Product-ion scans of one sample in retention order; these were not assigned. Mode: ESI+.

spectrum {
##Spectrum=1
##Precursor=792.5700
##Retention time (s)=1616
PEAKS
536.5868 6
605.6396 15
606.6439 13
607.6531 100
694.7623 2
705.5973 2
732.5087 2
733.6207 4
749.8181 3
774.6090 9
775.5316 5
792.5648 16
}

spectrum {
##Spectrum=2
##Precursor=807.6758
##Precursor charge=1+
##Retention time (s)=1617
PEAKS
443.2073 8
551.5941 69
622.7537 18
623.7247 9
624.7515 18
643.0435 9
677.5762 9
691.5404 9
709.7343 11
719.5990 14
720.5533 74
722.4130 15
731.5815 11
746.8733 16
747.5691 26
748.5907 100
749.7118 16
761.3513 11
762.7061 8
770.5890 9
789.6028 95
790.5270 24
}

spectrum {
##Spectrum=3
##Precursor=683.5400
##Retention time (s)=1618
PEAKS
341.0303 15
355.0960 23
369.2262 3
427.3088 5
428.4796 4
429.1107 100
445.1621 5
545.5753 5
563.5012 6
571.3428 4
585.5132 5
623.4425 11
624.7625 3
625.5925 10
627.3387 33
628.3962 9
637.4269 3
638.4107 8
647.4966 12
651.3653 4
665.4382 28
666.3821 13
}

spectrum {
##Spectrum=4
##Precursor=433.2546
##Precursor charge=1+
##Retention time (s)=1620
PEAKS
105.0884 3
117.0359 8
131.0710 8
193.0845 11
207.1422 3
208.8695 4
211.1230 3
233.2207 3
235.1658 100
309.2016 7
311.2127 52
313.2753 7
319.0146 3
320.9614 23
322.9714 20
345.1158 3
373.3098 6
375.2697 4
377.3533 3
397.4111 4
415.3459 39
416.3799 11
}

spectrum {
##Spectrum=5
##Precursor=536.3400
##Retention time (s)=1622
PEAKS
149.0451 10
167.0557 3
281.0515 12
299.0620 26
344.9765 3
359.0292 4
395.3161 100
415.0369 13
}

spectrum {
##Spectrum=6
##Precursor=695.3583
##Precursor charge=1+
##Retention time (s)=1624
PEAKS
117.0707 11
146.9817 16
179.1185 7
184.0736 100
185.0776 9
276.1382 15
277.1391 14
282.9998 8
307.3203 7
322.6729 8
345.2083 17
356.1051 29
357.1091 14
360.3392 7
457.1983 11
482.3907 9
496.0133 8
506.3478 13
557.4354 11
575.5038 26
577.6471 8
597.4865 20
}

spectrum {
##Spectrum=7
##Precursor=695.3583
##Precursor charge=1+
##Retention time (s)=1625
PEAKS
184.1120 21
365.1461 26
367.3651 11
439.3713 13
451.4944 11
557.5370 21
565.3242 13
571.6262 26
575.4468 32
579.5308 14
580.6888 11
597.6944 92
633.3098 11
635.6019 26
636.4678 13
637.4784 34
649.6985 13
651.5335 19
659.2831 33
676.8411 64
677.5391 100
678.4364 43
}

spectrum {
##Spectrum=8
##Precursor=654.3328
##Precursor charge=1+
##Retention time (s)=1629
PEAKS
397.2868 2
398.2254 3
534.4188 2
580.5005 4
581.5493 5
591.0816 2
594.5037 2
595.3506 3
596.3832 10
598.3668 6
618.2473 2
619.5616 3
635.8102 3
636.4301 21
637.3925 100
}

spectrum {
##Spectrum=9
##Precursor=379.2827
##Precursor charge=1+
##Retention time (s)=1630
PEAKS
163.0918 3
167.0890 2
207.2468 3
221.2605 2
223.1929 2
249.3129 3
275.1806 2
281.3029 2
291.2504 4
295.3367 3
301.3135 3
305.3561 3
319.3274 8
321.3180 8
323.3070 7
333.3984 5
335.3762 3
343.4250 10
351.3393 2
361.3394 100
362.1610 18
363.1612 4
}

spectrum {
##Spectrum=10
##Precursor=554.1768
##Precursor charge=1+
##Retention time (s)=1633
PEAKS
207.0975 6
296.2257 4
297.1937 3
519.4516 4
535.4536 4
536.4703 15
537.4980 100
538.1934 3
}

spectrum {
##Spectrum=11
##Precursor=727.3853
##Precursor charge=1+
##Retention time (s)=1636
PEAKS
146.9818 28
184.0735 5
351.2216 2
521.4179 6
522.4220 5
542.4984 2
543.4017 100
543.4968 14
544.4051 60
544.4988 4
606.5536 8
607.5577 4
613.2739 3
628.5356 5
667.3969 14
668.3985 9
669.3278 3
}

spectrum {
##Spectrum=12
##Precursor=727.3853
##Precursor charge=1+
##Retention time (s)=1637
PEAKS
543.5027 10
544.5316 9
606.7976 3
628.7059 18
629.7209 7
643.4108 6
667.4648 100
668.5378 53
669.5013 18
681.5566 3
691.5638 2
708.9929 6
709.6980 6
710.5549 2
}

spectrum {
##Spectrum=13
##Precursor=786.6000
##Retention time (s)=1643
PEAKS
184.0491 100
503.4603 2
504.4182 4
509.0202 3
522.5259 3
601.6597 43
603.7145 2
645.8640 3
655.4835 2
701.5698 11
702.3969 4
710.5071 2
723.6136 3
726.6101 8
727.7495 12
728.6764 6
743.4927 3
750.7446 4
751.7461 2
754.6560 3
768.6770 18
769.5734 12
}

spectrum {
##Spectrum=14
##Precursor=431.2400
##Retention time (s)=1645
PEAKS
105.0743 9
117.0605 69
167.1321 10
193.1132 11
207.0566 21
209.0587 16
219.1161 21
221.1422 20
233.2608 11
235.1785 21
237.1308 71
247.1256 20
309.1781 26
311.2642 38
318.9715 51
320.8977 96
325.2007 16
335.3267 17
343.1738 28
353.2336 36
371.2899 9
413.2605 100
}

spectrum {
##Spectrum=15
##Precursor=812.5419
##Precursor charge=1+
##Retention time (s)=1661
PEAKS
184.1109 5
207.9592 68
454.2922 8
528.4166 3
605.6548 88
606.7266 3
627.6602 56
645.7340 8
714.7588 41
725.6045 100
726.6166 5
727.6969 12
754.6362 3
794.6238 5
795.5409 4
}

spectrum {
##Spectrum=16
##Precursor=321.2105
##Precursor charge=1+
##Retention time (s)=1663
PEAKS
151.0854 5
153.1188 4
179.1767 8
191.1414 6
195.1501 7
205.1799 8
209.0553 3
217.1675 11
223.1493 6
233.2251 6
243.1724 10
251.2097 6
261.0651 4
263.2776 5
275.2504 10
277.2913 5
279.2548 6
293.3141 6
302.3041 4
303.2475 66
304.2032 9
321.2143 100
}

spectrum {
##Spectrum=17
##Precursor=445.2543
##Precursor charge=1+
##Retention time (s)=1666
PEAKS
131.0163 8
207.1210 20
219.1875 4
221.1271 49
223.1920 9
231.1455 4
237.1868 29
307.2945 5
309.1874 28
323.2021 4
325.2594 16
327.2093 20
341.0956 7
349.2526 5
367.2466 8
385.2713 3
387.1120 3
389.2165 18
401.2857 3
427.3082 46
428.3163 8
429.1400 100
}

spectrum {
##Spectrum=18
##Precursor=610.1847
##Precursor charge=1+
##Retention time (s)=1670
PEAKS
149.0450 17
167.0555 5
221.0844 23
225.0429 2
239.0949 16
281.0514 11
285.0098 27
299.0619 23
344.9768 5
355.0701 100
373.0806 3
400.9851 10
415.0363 11
418.9955 8
489.0539 3
}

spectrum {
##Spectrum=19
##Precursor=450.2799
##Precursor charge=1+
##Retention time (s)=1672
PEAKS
117.0504 3
131.1039 2
194.1347 2
207.0860 100
209.1390 5
311.2044 3
337.2732 6
361.2003 5
391.3590 2
415.2142 55
432.3470 17
433.3290 22
}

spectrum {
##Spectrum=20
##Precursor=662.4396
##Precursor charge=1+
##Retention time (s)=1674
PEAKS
184.0814 9
521.4888 18
550.6090 5
564.6496 3
602.6068 3
604.5317 2
644.5475 100
645.4398 5
}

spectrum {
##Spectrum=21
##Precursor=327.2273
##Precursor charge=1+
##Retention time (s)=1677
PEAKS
149.1438 3
165.0574 4
183.1988 4
193.1822 5
197.2050 8
205.2192 22
207.2310 31
221.1807 9
223.1540 9
231.2795 10
243.2654 4
249.2392 22
251.0646 33
253.2604 6
267.2188 25
271.3174 7
281.3001 7
283.1290 4
291.2871 6
295.2642 11
309.3032 100
310.3375 10
}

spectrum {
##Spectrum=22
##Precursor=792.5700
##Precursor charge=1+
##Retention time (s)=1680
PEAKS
355.9851 5
444.4412 2
605.7596 15
606.7259 19
607.6514 100
608.4783 4
657.4280 3
704.5387 2
705.6191 2
707.5585 6
728.9941 3
732.8898 2
733.9387 3
749.4226 4
756.6069 3
760.4126 4
774.5464 9
775.5253 3
783.8267 9
792.5703 20
}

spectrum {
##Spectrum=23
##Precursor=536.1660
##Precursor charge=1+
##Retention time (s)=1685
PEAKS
117.0700 4
149.0450 46
167.0556 17
221.0844 8
223.0638 9
225.0434 3
239.0953 7
281.0514 49
299.0620 100
326.9655 3
341.0181 7
344.9768 20
355.0709 2
359.0291 16
395.3153 5
415.0368 43
417.8579 4
476.8709 5
503.1065 3
}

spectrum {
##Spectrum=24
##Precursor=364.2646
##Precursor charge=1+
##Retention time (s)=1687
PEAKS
142.1223 4
205.1344 2
244.2939 20
245.2528 4
246.2115 100
247.1770 12
248.2167 5
305.3081 6
345.3600 3
346.3208 11
347.3160 8
}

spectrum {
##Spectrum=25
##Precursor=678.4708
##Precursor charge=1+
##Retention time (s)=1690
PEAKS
184.0813 100
184.8763 2
322.3376 2
336.3070 2
395.2732 5
396.2801 3
593.4335 2
617.4895 2
618.5658 6
619.6949 3
620.6164 2
634.6348 2
642.5211 4
643.4605 2
660.6180 18
661.5668 43
}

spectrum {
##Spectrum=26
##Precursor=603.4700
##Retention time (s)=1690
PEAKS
95.0857 2
265.2528 2
321.2105 100
339.2211 40
}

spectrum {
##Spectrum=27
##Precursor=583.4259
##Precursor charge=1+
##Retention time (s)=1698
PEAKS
301.0370 8
337.3579 6
341.1292 6
397.4464 7
443.1102 10
496.5799 6
497.3754 13
498.3793 54
499.2530 9
507.4828 7
522.5480 8
523.4324 23
524.6721 8
525.3888 29
526.3623 13
527.2716 14
538.4201 22
541.4131 49
551.4435 8
564.5977 31
565.4730 100
566.4219 56
}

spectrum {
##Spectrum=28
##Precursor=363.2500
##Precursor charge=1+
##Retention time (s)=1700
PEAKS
99.0922 62
149.0373 17
167.0863 4
195.1336 4
220.2114 3
221.1912 4
237.2736 5
244.1799 24
245.1032 4
246.2531 78
247.1187 100
249.2864 3
265.1732 38
266.0833 3
305.1934 10
307.2299 8
317.2435 3
319.2610 3
321.3003 5
327.3589 3
345.2879 48
346.2638 7
}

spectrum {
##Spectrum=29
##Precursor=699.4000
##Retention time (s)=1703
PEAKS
417.3143 29
511.4218 13
578.8175 20
579.7667 14
584.5934 47
598.3502 10
599.7493 10
600.5803 98
601.6636 100
614.2215 11
625.4631 16
639.5248 26
640.5086 30
641.5858 27
655.4883 13
656.5348 12
661.5336 10
663.5489 9
680.7606 23
681.6052 76
682.5408 30
690.7281 12
}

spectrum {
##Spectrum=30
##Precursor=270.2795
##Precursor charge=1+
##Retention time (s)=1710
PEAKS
116.0889 3
121.0952 3
123.1124 2
133.1249 4
151.1634 9
164.1974 2
164.9932 2
167.1142 4
186.2316 3
196.1132 2
199.1646 4
208.9768 4
210.2580 22
211.1804 9
212.1487 2
226.1932 6
228.2725 23
234.2602 15
235.1978 13
252.2053 100
253.2058 44
254.2518 7
}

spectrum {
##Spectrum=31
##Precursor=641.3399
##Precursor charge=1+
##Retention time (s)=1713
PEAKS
191.1413 6
193.0970 81
207.1792 3
209.0899 3
295.1603 11
297.2282 7
313.1402 65
397.2476 13
399.2218 25
399.8835 4
401.2700 100
417.2050 5
423.2675 5
425.3585 3
501.4257 32
503.4391 10
519.3013 9
521.3591 42
543.6122 6
563.3687 4
623.4763 17
624.5082 7
}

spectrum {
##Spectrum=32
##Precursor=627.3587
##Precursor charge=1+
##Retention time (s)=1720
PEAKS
299.2021 7
339.3442 10
341.3375 7
345.1956 9
360.7557 8
457.4101 12
497.5903 12
507.5066 18
542.4150 11
549.4610 8
551.4540 7
553.3589 11
567.4236 14
568.3527 9
569.3500 21
583.4953 10
591.3375 8
595.3936 7
597.4183 7
609.4049 100
610.4319 90
618.4693 9
}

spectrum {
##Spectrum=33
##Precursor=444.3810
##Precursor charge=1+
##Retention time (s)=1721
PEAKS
311.3288 9
322.2434 10
323.1948 39
324.3975 33
325.3667 35
326.2404 9
340.3482 9
359.1130 24
359.9999 11
370.4130 10
372.0984 10
381.1254 10
384.3351 94
385.3679 10
386.3085 24
388.3479 10
401.1570 9
408.1983 14
409.3525 25
426.2657 100
427.2376 89
428.2748 9
}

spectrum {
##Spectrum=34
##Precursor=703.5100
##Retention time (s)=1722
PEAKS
184.0084 62
229.7872 5
251.7365 4
265.1201 5
273.7399 4
309.1543 4
341.3643 6
355.8340 8
364.3055 6
365.2684 4
377.7426 8
385.3441 6
568.8610 17
569.4630 8
605.6849 4
645.5241 4
650.8796 4
673.0782 7
684.8596 4
685.6677 22
686.6104 11
695.2654 100
}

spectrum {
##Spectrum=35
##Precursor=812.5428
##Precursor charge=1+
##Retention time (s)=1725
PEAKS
184.1070 10
207.9713 72
454.3463 4
528.4232 2
605.6729 90
627.6525 47
645.6642 7
714.6971 44
725.6193 100
727.5746 6
752.6570 3
753.7697 3
754.6936 2
794.6849 7
795.8229 3
}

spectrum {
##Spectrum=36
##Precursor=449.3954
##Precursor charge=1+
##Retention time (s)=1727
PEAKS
109.0900 4
208.8419 4
251.1552 4
255.2317 9
295.3017 25
321.1579 7
337.3055 6
343.3931 7
345.2960 4
361.2425 11
371.2903 6
373.3339 6
375.3082 10
389.3058 12
391.3197 14
393.1985 22
403.2772 4
404.2737 4
413.4759 9
431.3097 100
432.3409 28
433.1712 8
}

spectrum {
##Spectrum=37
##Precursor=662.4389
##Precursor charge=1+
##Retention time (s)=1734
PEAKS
183.9996 5
521.4767 20
644.5100 100
645.5405 4
}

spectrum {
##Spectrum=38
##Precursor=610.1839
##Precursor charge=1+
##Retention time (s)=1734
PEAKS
117.0698 2
149.0451 42
167.0557 16
221.0845 44
225.0431 7
239.0951 36
266.9993 7
268.9788 3
281.0515 24
285.0100 96
299.0621 48
326.9656 2
339.0382 4
344.9767 16
355.0703 100
359.0291 3
400.9854 23
415.0369 7
418.9957 20
}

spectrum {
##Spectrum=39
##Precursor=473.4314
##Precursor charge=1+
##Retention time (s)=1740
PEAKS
267.1770 10
311.2010 7
313.2442 8
335.1877 15
341.1577 10
351.3289 8
353.2289 12
357.2203 7
369.3239 7
385.2484 16
389.2360 8
399.2096 16
413.1907 20
415.3324 11
416.3382 6
417.3306 30
427.3841 9
437.3448 7
438.4597 6
455.2729 100
456.3427 43
464.4512 9
}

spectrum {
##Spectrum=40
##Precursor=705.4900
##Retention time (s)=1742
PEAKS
184.0231 100
184.9973 14
201.0840 2
585.4354 2
645.5157 3
661.6993 2
687.4615 14
688.5291 2
696.3771 9
705.4977 22
}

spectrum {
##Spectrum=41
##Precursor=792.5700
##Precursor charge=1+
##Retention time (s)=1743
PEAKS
605.6620 14
606.6890 26
607.6322 100
694.6396 3
707.5475 4
732.3866 3
733.6901 3
734.6479 2
749.5931 2
774.5012 7
775.5198 3
}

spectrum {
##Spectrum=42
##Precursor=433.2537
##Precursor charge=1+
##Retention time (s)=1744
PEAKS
117.0419 49
128.9904 8
131.0721 7
167.0817 6
207.1223 39
211.0468 5
219.0921 16
221.2385 7
233.1997 19
235.2182 9
259.1378 10
311.2604 36
312.3125 28
313.3142 24
320.9788 27
322.9653 20
337.2252 30
355.2673 100
373.3525 10
414.6591 8
415.3334 58
416.3018 12
}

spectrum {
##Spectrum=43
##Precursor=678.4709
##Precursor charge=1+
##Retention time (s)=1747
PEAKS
184.0072 100
276.1142 7
412.1743 2
537.4120 2
618.2261 2
660.3658 10
661.5378 18
678.4777 41
}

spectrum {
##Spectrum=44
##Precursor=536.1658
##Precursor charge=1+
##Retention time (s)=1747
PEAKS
104.1073 3
117.0700 8
149.0451 45
167.0556 17
221.0846 9
223.0638 10
225.0434 3
239.0950 6
281.0515 49
283.2634 4
299.0622 100
326.9656 3
341.0182 6
344.9769 19
355.0696 2
359.0291 15
395.3173 2
415.0371 44
503.1068 3
}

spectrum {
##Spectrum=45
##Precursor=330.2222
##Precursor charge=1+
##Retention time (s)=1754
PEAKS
209.0961 1
210.0996 2
294.3164 1
312.3265 5
330.2218 100
}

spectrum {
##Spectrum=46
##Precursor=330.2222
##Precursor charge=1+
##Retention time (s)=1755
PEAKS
210.1215 11
211.0696 3
244.8157 3
253.2014 4
270.2176 5
272.2649 4
285.3251 2
295.2643 3
312.3174 100
313.2805 17
}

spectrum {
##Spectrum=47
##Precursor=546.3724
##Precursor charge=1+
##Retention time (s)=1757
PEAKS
91.0545 4
95.0856 3
104.1072 13
106.8944 3
107.0848 3
121.0647 8
122.9143 3
123.0802 3
133.0856 8
135.0804 3
146.9811 4
147.0807 4
156.0608 3
165.0907 7
176.9969 2
232.1157 3
247.2062 10
291.2327 6
348.1747 100
442.2162 78
487.2790 23
518.6989 2
}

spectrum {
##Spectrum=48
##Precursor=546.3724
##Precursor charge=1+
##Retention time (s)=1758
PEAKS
208.0677 3
312.7614 3
324.2179 3
348.2522 13
349.2416 3
404.6591 3
426.3177 3
442.3476 46
443.4141 9
459.3708 3
461.3452 9
486.1725 7
487.4340 15
488.4733 6
489.3387 5
500.4136 5
502.4323 4
510.2509 4
511.4858 10
527.8192 9
528.4733 39
529.4039 100
}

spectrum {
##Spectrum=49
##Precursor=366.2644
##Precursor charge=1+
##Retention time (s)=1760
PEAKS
151.1250 5
192.2339 5
198.2204 4
205.1934 6
212.1768 5
248.1917 8
249.1940 7
250.2226 7
260.2260 6
270.2243 6
278.2435 5
279.2323 6
282.2456 5
306.2706 16
308.3784 17
309.1770 6
310.3606 6
330.3717 10
331.2586 8
338.3363 9
348.3080 100
349.1578 39
}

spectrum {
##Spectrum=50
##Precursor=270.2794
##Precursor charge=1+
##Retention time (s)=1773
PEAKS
125.0721 2
138.1177 1
141.1087 1
152.0661 1
172.0018 1
192.2240 2
207.0939 2
208.2069 3
209.1689 1
210.2415 12
211.1824 5
212.2451 3
215.2238 6
222.9645 1
225.1481 5
228.1956 7
235.2323 5
243.2247 1
252.2600 40
253.3079 36
254.0265 1
270.2829 100
}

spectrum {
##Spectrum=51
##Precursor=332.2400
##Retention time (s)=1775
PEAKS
117.1211 1
157.1554 1
171.1584 1
185.1131 1
217.2711 1
226.9506 1
240.2331 1
241.2577 2
247.2615 1
255.1313 1
269.1605 1
272.1236 1
273.1725 1
276.1707 1
287.2358 1
288.9552 1
290.2440 3
296.3459 2
297.2394 4
314.2848 13
315.2010 21
332.2413 100
}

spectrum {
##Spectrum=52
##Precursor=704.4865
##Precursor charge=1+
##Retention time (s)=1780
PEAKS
184.0626 100
185.0461 6
563.6068 3
685.9820 6
686.6558 13
687.4726 6
695.5036 5
}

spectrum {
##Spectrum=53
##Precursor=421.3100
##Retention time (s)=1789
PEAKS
154.9727 6
175.1646 5
235.2497 3
239.2105 3
247.2336 3
291.2649 4
297.3728 4
301.2650 11
319.3582 3
333.2553 3
347.2411 4
361.3103 20
362.3654 5
363.3404 6
365.3877 8
375.3718 6
378.2834 3
379.6916 3
385.4065 8
389.4708 3
403.3680 100
404.2794 15
}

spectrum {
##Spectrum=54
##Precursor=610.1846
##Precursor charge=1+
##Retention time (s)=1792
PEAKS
149.0450 16
167.0557 6
221.0844 24
225.0430 3
239.0950 18
266.9996 2
281.0514 11
285.0099 29
299.0619 23
344.9764 5
355.0702 100
400.9849 10
415.0368 10
418.9957 9
489.0559 3
}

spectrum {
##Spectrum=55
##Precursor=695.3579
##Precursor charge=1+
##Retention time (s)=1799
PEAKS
387.2832 45
489.4970 10
505.5989 12
507.1561 13
557.5511 11
565.4793 9
571.6507 16
575.5470 23
594.4888 12
597.6280 100
607.5063 15
610.4277 19
619.3261 10
634.8727 11
635.7092 25
637.4767 96
651.3546 15
659.2832 14
663.7141 10
676.6551 21
677.5809 88
678.6272 32
}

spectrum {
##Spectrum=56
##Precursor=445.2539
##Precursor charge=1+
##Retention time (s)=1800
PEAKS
105.0811 6
117.0850 6
131.1513 3
180.0797 2
193.2102 3
205.1152 4
207.2024 4
219.1563 5
233.2072 7
245.1520 2
283.2209 3
307.2205 3
309.1882 7
323.2427 10
325.2231 5
327.2639 2
341.2076 11
349.2829 5
367.3185 6
385.2517 3
427.4093 36
429.0858 100
}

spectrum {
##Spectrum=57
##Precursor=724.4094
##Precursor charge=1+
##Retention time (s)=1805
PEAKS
496.1592 4
594.4151 4
599.7080 15
600.6860 9
603.6785 19
604.6152 15
609.6378 16
625.6558 100
626.6122 90
630.8162 5
637.2856 17
639.4630 21
661.6671 5
664.5327 9
665.5809 8
666.3574 9
679.6273 5
681.5791 8
689.5649 8
694.4130 5
706.4899 57
707.6515 21
}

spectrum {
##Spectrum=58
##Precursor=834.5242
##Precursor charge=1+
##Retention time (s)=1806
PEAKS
124.9375 9
142.9480 10
463.2198 47
465.2352 20
747.4909 100
}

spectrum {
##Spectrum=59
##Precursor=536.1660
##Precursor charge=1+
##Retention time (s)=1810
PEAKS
117.0701 5
149.0452 47
167.0558 16
221.0847 10
223.0639 11
225.0432 3
239.0953 7
281.0517 49
299.0624 100
326.9661 4
341.0187 7
344.9770 20
355.0702 2
359.0292 16
415.0373 43
503.1087 3
}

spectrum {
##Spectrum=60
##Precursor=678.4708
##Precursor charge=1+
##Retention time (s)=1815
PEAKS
184.0066 100
537.5195 3
573.3517 3
593.1594 2
594.1776 4
620.4492 7
643.3590 2
659.8881 3
660.5754 12
661.6307 52
}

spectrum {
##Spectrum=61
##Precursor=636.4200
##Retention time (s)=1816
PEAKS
337.1448 5
393.1302 12
413.1138 3
469.2547 4
495.5080 32
525.3592 5
534.3958 4
581.3953 5
618.5155 100
619.5124 5
}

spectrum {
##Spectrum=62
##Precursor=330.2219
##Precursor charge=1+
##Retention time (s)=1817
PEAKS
95.0857 5
97.1012 3
98.9837 2
109.1012 5
111.1178 2
209.0961 5
210.0988 9
244.9321 2
268.2995 4
282.3153 6
294.3159 8
312.3262 100
330.2225 19
}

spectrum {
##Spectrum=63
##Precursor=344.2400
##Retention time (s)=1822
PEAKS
129.1575 6
207.1118 5
223.1261 4
224.1049 11
226.1324 4
232.2412 4
235.1688 9
244.1569 4
255.2332 4
260.0301 5
270.1627 5
272.2409 6
282.1384 4
284.2414 11
286.0711 5
288.2084 5
302.2155 4
303.2097 5
309.2292 8
316.2465 9
326.3293 66
327.2376 100
}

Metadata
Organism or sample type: Homo sapiens
Mass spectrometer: LTQ Orbitrap Velos
Treatment: icMERS-CoV infection
Time: 12 h
Method: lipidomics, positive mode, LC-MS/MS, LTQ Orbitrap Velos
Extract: MPLEx chloroform/methanol, lipid phase
Material: primary human airway epithelial cells
Dataset: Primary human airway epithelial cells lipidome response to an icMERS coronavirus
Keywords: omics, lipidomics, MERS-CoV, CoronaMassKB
